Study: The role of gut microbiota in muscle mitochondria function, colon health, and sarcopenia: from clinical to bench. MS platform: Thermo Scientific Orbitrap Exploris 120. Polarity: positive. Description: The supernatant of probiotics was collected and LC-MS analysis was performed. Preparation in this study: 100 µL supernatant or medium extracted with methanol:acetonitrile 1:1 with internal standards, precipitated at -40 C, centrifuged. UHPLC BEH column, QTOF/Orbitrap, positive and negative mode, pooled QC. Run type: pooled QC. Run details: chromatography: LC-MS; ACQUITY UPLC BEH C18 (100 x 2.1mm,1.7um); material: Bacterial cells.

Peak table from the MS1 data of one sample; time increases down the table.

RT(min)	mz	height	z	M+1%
2.94	543.3	5.5e5	1	37
2.94	460.3	5.5e5	-	-
2.94	210.1	4.9e5	-	-
2.94	510.3	4.9e5	1	54
2.96	519.3	4.8e6	1	29
2.96	275.1	4.7e6	-	-
2.96	785.4	1.4e6	-	-
2.96	490.3	1.1e6	-	-
2.96	387.2	1.1e6	-	-
2.96	424.2	1.0e6	-	-
2.96	468.3	1.0e6	-	-
2.96	549.3	1.0e6	-	-
2.96	293.2	7.9e5	-	-
2.96	649.3	7.5e5	-	-
2.96	336.2	7.5e5	-	-
2.96	541.3	7.5e5	-	-
2.96	590.3	7.3e5	-	-
2.96	285.1	6.6e5	-	-
2.96	566.3	6.0e5	-	-
2.96	500.3	5.2e5	-	-
2.96	363.1	4.6e5	-	-
2.96	375.2	4.6e5	-	-
2.97	402.2	5.3e6	1	21
2.97	435.2	2.9e6	1	28
2.97	343.2	2.0e6	-	-
2.97	373.3	1.6e6	-	-
2.97	431.2	1.6e6	-	-
2.97	218.1	9.5e5	-	-
2.97	505.3	7.8e5	-	-
2.97	457.2	6.7e5	-	-
2.98	290.2	5.8e6	1	12
2.98	268.1	5.6e6	-	-
2.98	365.2	5.4e6	-	-
2.98	354.2	5.0e6	-	-
2.98	126.0	3.4e6	-	-
2.98	676.4	2.9e6	1	40
2.98	331.2	2.8e6	-	-
2.98	491.3	2.7e6	-	-
2.98	401.3	2.4e6	-	-
2.98	787.4	2.4e6	1	31
